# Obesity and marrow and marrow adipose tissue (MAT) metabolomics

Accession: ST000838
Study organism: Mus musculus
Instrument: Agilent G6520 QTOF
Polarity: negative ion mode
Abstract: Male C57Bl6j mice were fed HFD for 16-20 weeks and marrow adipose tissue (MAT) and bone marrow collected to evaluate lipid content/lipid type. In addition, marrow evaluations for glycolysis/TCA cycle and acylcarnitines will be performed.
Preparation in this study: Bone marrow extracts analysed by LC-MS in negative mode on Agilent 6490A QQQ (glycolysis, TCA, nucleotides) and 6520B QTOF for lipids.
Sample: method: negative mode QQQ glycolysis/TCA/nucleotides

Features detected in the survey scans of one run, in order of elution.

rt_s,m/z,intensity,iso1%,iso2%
1009,339.033,6.9e2,-,-
1009,260.919,3.2e2,-,-
1010,472.252,5.0e2,-,-
1012,471.261,4.3e2,-,-
1012,516.295,3.2e2,-,-
1013,284.269,8.3e2,-,-
1013,152.986,5.5e2,-,-
1013,306.078,4.4e2,-,-
1014,446.242,6.2e2,-,-
1014,473.271,5.2e2,-,-
1014,402.995,4.6e2,-,-
1014,421.221,4.5e2,-,-
1015,311.903,9.9e2,-,-
1015,291.084,9.1e2,-,-
1015,530.322,6.1e2,-,-
1015,345.090,6.1e2,-,-
1015,203.090,5.0e2,-,-
1015,191.020,4.7e2,-,-
1016,462.273,9.4e2,-,-
1016,365.889,6.7e2,-,-
1016,270.904,6.2e2,-,-
1016,517.277,4.7e2,-,-
1016,514.295,4.0e2,-,-
1016,502.277,3.7e2,-,-
1017,168.989,9.4e2,-,-
1017,504.294,7.1e2,-,-
1017,637.335,5.0e2,-,-
1017,367.885,5.0e2,-,-
1017,219.086,4.4e2,-,-
1017,458.221,3.9e2,-,-
1017,189.076,3.5e2,-,-
1018,399.101,1.1e3,-,-
1018,513.299,8.4e2,-,-
1018,289.910,7.9e2,-,-
1018,209.934,5.7e2,-,-
1018,330.920,5.0e2,-,-
1018,274.055,4.8e2,-,-
1018,397.863,4.8e2,-,-
1019,488.284,1.1e3,-,-
1019,291.089,9.4e2,-,-
1019,337.900,5.9e2,-,-
1019,671.335,5.4e2,-,-
1019,161.045,5.0e2,-,-
1019,486.255,4.9e2,-,-
1019,464.271,4.7e2,-,-
1019,372.867,2.8e2,-,-
1020,313.054,8.7e2,-,-
1020,270.898,7.6e2,-,-
1020,173.083,7.4e2,-,-
1020,293.892,6.8e2,-,-
1020,442.869,6.1e2,-,-
1020,531.310,4.5e2,-,-
1020,191.052,4.0e2,-,-
1021,293.889,6.7e2,-,-
1021,205.072,5.3e2,-,-
1021,449.288,5.2e2,-,-
1021,460.232,4.8e2,-,-
1021,314.909,4.6e2,-,-
1021,472.253,4.5e2,-,-
1021,434.292,4.2e2,-,-
1021,326.022,3.7e2,-,-
1022,253.217,3.2e2,-,-
1023,412.825,4.5e2,-,-
1023,663.345,3.8e2,-,-
1023,290.911,3.8e2,-,-
1024,474.844,4.5e2,-,-
1024,485.266,4.2e2,-,-
1024,371.871,3.3e2,-,-
1025,110.987,8.6e2,-,-
1025,464.264,3.9e2,-,-
1025,697.359,3.1e2,-,-
1026,396.865,1.1e3,-,-
1027,173.079,6.4e2,-,-
1027,471.943,5.8e2,-,-
1027,166.976,4.4e2,-,-
1027,390.249,3.2e2,-,-
1028,257.930,7.8e2,-,-
1028,330.920,6.8e2,-,-
1028,311.908,5.7e2,-,-
1029,267.036,9.4e2,-,-
1029,223.044,4.0e2,-,-
1029,447.275,3.3e2,-,-
1030,572.083,1.1e3,-,-
1030,134.895,9.7e2,-,-
1030,168.986,7.0e2,-,-
1030,504.287,6.1e2,-,-
1030,335.904,4.9e2,-,-
1030,531.306,4.6e2,-,-
1030,447.260,4.1e2,-,-
1030,293.894,4.0e2,-,-
1030,314.903,3.9e2,-,-
1030,579.329,3.5e2,-,-
1031,256.237,7.9e2,-,-
1031,513.294,7.3e2,-,-
1031,529.291,7.0e2,-,-
1031,440.875,4.0e2,-,-
1031,176.046,3.9e2,-,-
1031,449.293,3.6e2,-,-
1031,282.250,3.4e2,-,-
1032,635.358,8.1e2,-,-
1032,515.281,7.7e2,-,-
1032,116.071,7.5e2,-,-
1033,284.267,1.0e3,-,-
1033,418.223,3.5e2,-,-
1034,139.000,7.1e2,-,-
1034,257.926,4.9e2,-,-
1035,490.284,5.1e2,-,-
1035,502.271,4.5e2,-,-
1036,233.923,5.8e2,-,-
1036,671.334,5.2e2,-,-
1037,198.955,9.0e2,-,-
1037,471.938,4.2e2,-,-
1038,174.967,7.8e2,-,-
1038,386.973,5.9e2,-,-
1039,485.269,5.4e2,-,-
1039,346.870,4.6e2,-,-
1039,560.877,4.6e2,-,-
1040,173.081,5.0e2,-,-
1040,99.009,4.5e2,-,-
1041,530.321,6.2e2,-,-
1041,517.280,5.2e2,-,-
1042,159.011,7.2e2,-,-
1043,190.973,1.1e3,-,-
1043,501.266,8.9e2,-,-
1043,586.084,6.1e2,-,-
1043,241.001,6.1e2,-,-
1043,418.231,3.4e2,-,-
1044,331.949,8.4e2,-,-
1044,154.992,6.1e2,-,-
1044,446.238,5.8e2,-,-
1044,313.049,5.5e2,-,-
1044,316.964,3.4e2,-,-
1044,499.281,3.4e2,-,-
1045,313.002,6.9e2,-,-
1045,145.051,6.8e2,-,-
1045,464.947,6.2e2,-,-
1045,187.098,5.0e2,-,-
1045,74.025,4.0e2,-,-
1046,233.926,5.6e2,-,-
1046,136.891,4.4e2,-,-
1047,710.121,7.5e2,-,-
1047,515.288,4.7e2,-,-
1047,449.294,3.1e2,-,-
1048,700.080,7.5e2,47,-
1049,257.927,5.7e2,-,-
1049,789.186,5.4e2,-,-
1049,828.113,3.5e2,-,-
1050,391.947,4.0e2,-,-
1051,344.980,4.5e2,-,-
1051,269.248,3.8e2,-,-
1052,145.014,1.1e3,-,-
1052,806.637,1.1e3,-,-
1052,433.292,8.0e2,-,-
1052,130.993,6.5e2,-,-
1053,864.094,1.0e3,45,-
1053,862.127,8.4e2,-,-
1053,267.037,6.4e2,-,-
1053,448.990,4.5e2,-,-
1054,823.108,7.3e2,-,-
1055,888.125,4.0e2,-,-
1055,445.236,3.5e2,-,-
1055,325.019,3.2e2,-,-
1056,866.088,5.9e2,-,-
1056,556.046,5.1e2,-,-
1057,309.101,1.1e3,-,-
1057,702.090,1.0e3,-,-
1057,791.144,9.0e2,-,-
1057,789.177,5.8e2,-,-
1057,448.980,4.5e2,-,-
1057,824.108,3.5e2,-,-
1057,419.209,2.9e2,-,-
1058,465.945,7.8e2,-,-
1058,173.078,3.5e2,-,-
1059,163.025,1.0e3,-,-
1059,195.991,9.6e2,-,-
1059,698.123,7.6e2,-,-
1060,180.991,5.0e2,-,-
1060,490.285,4.9e2,-,-
1060,265.021,4.8e2,-,-
1060,671.328,3.5e2,-,-
1061,1036.148,5.0e2,-,-
1061,529.292,4.8e2,-,-
1061,164.834,4.3e2,-,-
1061,446.240,3.7e2,-,-
1062,162.839,1.1e3,-,-
1062,292.891,1.0e3,-,-
1062,522.909,9.4e2,42,-
1062,200.987,9.3e2,-,-
1062,488.285,7.6e2,-,-
1062,302.942,6.3e2,-,-
1062,199.805,4.8e2,-,-
1062,346.873,4.5e2,-,-
1063,288.910,1.1e3,-,-
1063,540.923,8.2e2,-,-
1063,515.286,6.2e2,-,-
1063,348.870,4.3e2,-,-
1063,485.269,4.0e2,-,-
1063,473.267,3.9e2,-,-
1064,310.903,8.1e2,-,-
1064,337.898,5.1e2,-,-
